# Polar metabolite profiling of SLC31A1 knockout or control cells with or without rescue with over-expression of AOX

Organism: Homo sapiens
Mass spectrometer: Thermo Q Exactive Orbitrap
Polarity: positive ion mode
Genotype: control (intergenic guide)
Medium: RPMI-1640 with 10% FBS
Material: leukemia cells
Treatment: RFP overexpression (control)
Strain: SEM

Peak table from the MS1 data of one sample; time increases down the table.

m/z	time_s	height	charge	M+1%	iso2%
240.070	213	3.4e4	-	-	-
716.553	213	2.8e4	-	-	-
208.060	213	2.6e4	-	-	-
90.547	213	2.5e4	-	-	-
231.097	215	7.4e4	-	-	-
234.133	215	5.4e4	-	-	-
415.210	215	3.4e4	-	-	-
333.152	215	2.6e4	-	-	-
125.107	215	2.4e4	-	-	-
862.617	216	3.5e4	-	-	-
438.377	216	3.1e4	-	-	-
215.055	216	3.0e4	-	-	-
242.284	216	2.9e4	-	-	-
169.097	216	2.7e4	-	-	-
771.564	216	2.6e4	-	-	-
208.118	218	5.7e4	-	-	-
414.028	218	5.5e4	-	-	-
230.066	218	4.9e4	-	-	-
209.102	218	4.2e4	-	-	-
151.087	218	3.4e4	-	-	-
492.985	218	3.1e4	-	-	-
150.112	219	1.4e5	-	-	-
154.050	219	3.5e4	-	-	-
172.060	221	1.9e5	-	-	-
213.087	221	1.2e5	-	-	-
181.090	222	2.0e5	1	17	-
179.082	222	7.0e4	-	-	-
205.086	222	3.0e4	-	-	-
143.154	222	2.6e4	-	-	-
167.034	222	2.5e4	-	-	-
268.104	224	1.9e5	1	14	-
266.075	224	3.2e4	-	-	-
183.101	224	3.0e4	-	-	-
125.090	224	2.6e4	-	-	-
366.074	224	2.6e4	-	-	-
144.175	227	4.8e4	-	-	-
120.056	227	2.8e4	-	-	-
206.083	228	5.5e4	-	-	-
72.044	228	3.7e4	-	-	-
197.128	228	3.2e4	-	-	-
157.170	228	3.0e4	-	-	-
113.107	228	2.8e4	-	-	-
432.278	228	2.8e4	-	-	-
230.102	228	2.7e4	-	-	-
182.081	228	2.5e4	-	-	-
256.038	228	2.5e4	-	-	-
270.097	230	7.2e4	-	-	-
502.004	230	5.4e4	-	-	-
335.006	230	5.1e4	-	-	-
200.092	230	3.3e4	-	-	-
843.939	231	1.3e5	1	39	-
449.980	231	4.5e4	-	-	-
90.547	231	2.9e4	-	-	-
223.154	231	2.7e4	-	-	-
815.689	231	2.4e4	-	-	-
136.062	233	3.5e5	-	-	-
446.234	233	3.0e4	-	-	-
162.076	234	1.3e5	-	-	-
344.116	234	6.7e4	-	-	-
158.190	234	5.3e4	-	-	-
142.123	234	2.6e4	-	-	-
167.034	234	2.6e4	-	-	-
130.050	236	1.6e5	-	-	-
446.002	236	1.1e5	-	-	-
215.102	236	4.0e4	-	-	-
181.122	236	2.8e4	-	-	-
124.076	237	2.9e4	-	-	-
137.096	237	2.7e4	-	-	-
157.097	238	7.7e4	-	-	-
84.508	238	2.9e4	-	-	-
368.424	240	2.7e4	-	-	-
281.139	240	2.6e4	-	-	-
314.107	241	4.3e4	-	-	-
185.165	241	2.8e4	-	-	-
311.178	241	2.6e4	-	-	-
211.131	243	5.8e4	-	-	-
137.059	243	3.7e4	-	-	-
871.935	243	3.5e4	-	-	-
210.052	243	3.3e4	-	-	-
315.051	243	2.9e4	-	-	-
268.081	243	2.7e4	-	-	-
110.060	243	2.6e4	-	-	-
236.130	244	1.2e5	-	-	-
210.123	244	1.0e5	-	-	-
210.142	244	8.5e4	-	-	-
536.166	244	2.9e4	-	-	-
748.609	244	2.8e4	-	-	-
203.055	244	2.5e4	-	-	-
192.123	246	7.3e4	-	-	-
417.017	246	2.9e4	-	-	-
244.081	247	6.0e4	-	-	-
106.086	247	4.0e4	-	-	-
278.086	247	3.3e4	-	-	-
159.113	247	3.0e4	-	-	-
235.133	247	3.0e4	-	-	-
195.138	247	2.6e4	-	-	-
286.091	249	1.5e5	-	-	-
90.547	249	2.7e4	-	-	-
347.107	250	5.8e4	-	-	-
210.147	250	5.2e4	-	-	-
403.004	250	5.2e4	-	-	-
211.131	250	4.7e4	-	-	-
306.081	250	4.6e4	-	-	-
210.054	250	3.5e4	-	-	-
128.034	252	4.0e4	-	-	-
338.341	252	3.0e4	-	-	-
113.023	252	2.8e4	-	-	-
166.072	252	2.7e4	-	-	-
308.279	252	2.5e4	-	-	-
262.201	253	4.6e4	-	-	-
338.161	253	3.3e4	-	-	-
447.346	253	3.0e4	-	-	-
218.138	255	1.2e5	-	-	-
413.780	255	6.1e4	-	-	-
173.092	255	6.0e4	-	-	-
274.092	255	4.9e4	-	-	-
246.097	255	4.1e4	-	-	-
256.081	255	3.9e4	-	-	-
377.261	256	3.1e4	-	-	-
210.123	259	4.9e4	-	-	-
186.149	259	2.5e4	-	-	-
115.087	261	7.0e4	-	-	-
414.223	261	5.2e4	-	-	-
201.087	262	1.9e5	-	-	-
414.233	262	6.0e4	-	-	-
293.195	262	2.5e4	-	-	-
89.995	264	1.3e5	-	-	-
414.028	264	6.5e4	-	-	-
766.530	264	3.4e4	-	-	-
832.580	264	2.8e4	-	-	-
165.066	264	2.7e4	-	-	-
837.609	264	2.6e4	-	-	-
224.113	265	4.4e4	-	-	-
146.117	265	3.8e4	-	-	-
719.572	265	3.5e4	-	-	-
84.508	265	3.2e4	-	-	-
750.533	265	3.2e4	-	-	-
150.063	265	2.8e4	-	-	-
835.599	265	2.7e4	-	-	-
90.547	265	2.6e4	-	-	-
241.155	267	1.2e5	-	-	-
905.588	267	3.0e4	-	-	-
187.180	268	1.8e5	-	-	-
158.117	268	1.6e5	-	-	-
815.629	268	3.6e4	-	-	-
806.563	268	2.6e4	-	-	-
164.067	268	2.5e4	-	-	-
181.122	268	2.5e4	-	-	-
315.122	270	7.9e4	-	-	-
113.107	270	2.6e4	-	-	-
148.060	273	3.9e5	-	-	-
816.637	273	2.6e4	-	-	-
769.584	273	2.5e4	-	-	-
217.070	274	7.7e4	-	-	-
231.097	274	7.6e4	-	-	-
413.788	276	4.2e4	-	-	-
229.154	276	3.5e4	-	-	-
262.092	277	2.9e4	-	-	-
377.165	277	2.5e4	-	-	-
207.113	279	5.2e4	-	-	-
205.071	279	4.8e4	-	-	-
190.086	279	4.3e4	-	-	-
176.104	279	4.0e4	-	-	-
157.170	279	3.2e4	-	-	-
103.054	280	5.3e4	-	-	-
158.090	280	5.2e4	-	-	-
166.093	280	4.5e4	-	-	-
501.002	280	3.9e4	-	-	-
129.110	280	3.4e4	-	-	-
174.107	280	3.2e4	-	-	-
140.079	282	6.3e4	-	-	-
415.036	282	4.1e4	-	-	-
178.118	282	4.0e4	-	-	-
137.096	282	2.8e4	-	-	-
118.065	283	9.9e4	-	-	-
319.019	283	9.2e4	-	-	-
221.114	283	6.5e4	-	-	-
184.097	283	6.1e4	-	-	-
380.963	283	5.9e4	-	-	-
199.116	283	5.2e4	-	-	-
91.054	283	3.1e4	-	-	-
181.122	283	2.8e4	-	-	-
227.212	283	2.6e4	-	-	-
315.174	283	2.5e4	-	-	-
810.002	284	1.4e5	-	-	-
111.081	284	1.3e5	-	-	-
152.107	284	6.7e4	-	-	-
413.959	284	6.1e4	-	-	-
103.039	284	5.9e4	-	-	-
169.085	284	3.6e4	-	-	-
176.121	286	5.2e4	-	-	-
175.116	286	5.1e4	-	-	-
438.377	286	2.5e4	-	-	-
142.050	287	1.2e5	-	-	-
217.140	287	1.1e5	-	-	-
417.996	287	7.3e4	-	-	-
572.083	287	2.8e4	-	-	-
131.049	289	5.4e4	-	-	-
174.149	289	3.0e4	-	-	-
239.128	289	2.7e4	-	-	-
